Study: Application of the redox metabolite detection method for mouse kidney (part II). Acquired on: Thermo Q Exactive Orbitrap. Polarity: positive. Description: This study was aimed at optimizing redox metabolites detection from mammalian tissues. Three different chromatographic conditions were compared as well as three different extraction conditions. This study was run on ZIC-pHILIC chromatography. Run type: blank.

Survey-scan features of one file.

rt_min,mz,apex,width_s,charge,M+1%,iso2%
12.50,254.175,4.1e4,11,-,-,-
12.54,191.128,6.0e4,63,-,-,-
12.54,265.192,4.9e4,15,-,-,-
12.54,89.071,4.4e4,11,-,-,-
12.54,266.123,4.3e4,17,-,-,-
12.54,103.956,4.3e4,20,-,-,-
12.54,278.903,4.1e4,13,-,-,-
12.54,139.039,4.0e4,9,-,-,-
12.58,316.188,7.2e4,160,-,-,-
12.58,304.899,6.9e4,175,-,-,-
12.58,380.337,5.9e4,50,-,-,-
12.58,420.265,5.7e4,31,-,-,-
12.58,759.223,5.5e4,46,-,-,-
12.58,198.113,5.5e4,11,-,-,-
12.58,273.253,5.2e4,41,-,-,-
12.58,130.050,4.9e4,35,-,-,-
12.58,147.080,4.7e4,17,-,-,-
12.58,358.980,4.6e4,24,-,-,-
12.58,126.091,4.3e4,28,-,-,-
12.58,204.123,3.5e4,11,-,-,-
12.61,210.197,4.9e4,11,-,-,-
12.61,570.457,4.7e4,9,-,-,-
12.61,588.447,4.5e4,13,-,-,-
12.61,260.149,4.2e4,13,-,-,-
12.65,686.202,4.8e4,20,-,-,-
12.65,265.180,4.7e4,50,-,-,-
12.65,422.338,4.4e4,17,-,-,-
12.65,219.047,4.0e4,11,-,-,-
12.68,400.888,1.4e5,176,-,-,-
12.68,140.959,6.9e4,111,-,-,-
12.68,259.190,5.8e4,221,-,-,-
12.68,612.183,5.5e4,15,-,-,-
12.68,468.390,5.3e4,20,-,-,-
12.68,222.112,5.1e4,31,-,-,-
12.68,321.914,5.1e4,68,-,-,-
12.68,128.071,4.8e4,26,-,-,-
12.68,355.287,4.4e4,9,-,-,-
12.68,272.258,4.2e4,9,-,-,-
12.68,338.342,4.1e4,17,-,-,-
12.68,120.972,3.9e4,11,-,-,-
12.68,300.929,3.9e4,11,-,-,-
12.72,173.137,4.7e4,37,-,-,-
12.72,133.101,4.7e4,20,-,-,-
12.72,138.055,3.9e4,13,-,-,-
12.76,256.175,6.1e4,20,-,-,-
12.76,327.253,5.5e4,35,-,-,-
12.76,373.946,4.7e4,9,-,-,-
12.79,238.180,5.1e4,26,-,-,-
12.79,159.100,4.5e4,17,-,-,-
12.79,266.914,4.1e4,9,-,-,-
12.83,180.102,6.1e4,33,-,-,-
12.83,362.211,6.1e4,35,-,-,-
12.83,288.196,4.9e4,22,-,-,-
12.83,177.112,4.8e4,28,-,-,-
12.83,163.112,4.7e4,13,-,-,-
12.83,289.273,4.3e4,33,-,-,-
12.87,370.982,5.6e4,39,-,-,-
12.90,664.462,6.2e4,9,-,-,-
12.90,144.102,5.4e4,17,-,-,-
12.90,226.159,5.4e4,20,-,-,-
12.90,147.080,5.3e4,17,-,-,-
12.90,200.128,4.3e4,15,-,-,-
12.90,89.071,3.8e4,11,-,-,-
12.94,118.086,7.6e4,163,-,-,-
12.94,437.346,5.5e4,39,-,-,-
12.94,231.159,4.9e4,9,-,-,-
12.94,116.107,4.8e4,35,-,-,-
12.94,208.162,4.3e4,22,-,-,-
12.94,123.080,4.2e4,17,-,-,-
12.94,218.936,4.1e4,24,-,-,-
12.94,204.123,3.8e4,9,-,-,-
12.97,159.065,5.1e4,11,-,-,-
12.97,204.159,4.4e4,11,-,-,-
12.97,155.990,4.2e4,15,-,-,-
13.01,171.102,5.2e4,11,-,-,-
13.01,612.183,5.0e4,11,-,-,-
13.01,327.253,3.8e4,9,-,-,-
13.05,183.138,6.2e4,118,-,-,-
13.05,493.458,5.7e4,35,-,-,-
13.05,206.067,5.6e4,35,-,-,-
13.05,318.939,5.4e4,9,-,-,-
13.05,91.054,4.7e4,13,-,-,-
13.05,216.160,4.7e4,28,-,-,-
13.05,229.086,4.4e4,15,-,-,-
13.05,404.236,4.2e4,13,-,-,-
13.05,141.051,4.2e4,22,-,-,-
13.08,166.107,7.1e4,22,-,-,-
13.08,296.926,6.8e4,119,-,-,-
13.08,178.123,4.9e4,20,-,-,-
13.08,280.175,4.6e4,9,-,-,-
13.08,100.039,4.5e4,9,-,-,-
13.08,248.185,4.4e4,9,-,-,-
13.08,184.133,4.3e4,20,-,-,-
13.08,221.117,4.0e4,17,-,-,-
13.12,234.077,4.5e5,9,-,-,-
13.12,240.142,9.6e4,9,-,-,-
13.12,261.121,9.4e4,57,-,-,-
13.12,182.190,6.6e4,28,-,-,-
13.12,166.098,6.3e4,236,-,-,-
13.12,526.432,5.9e4,195,-,-,-
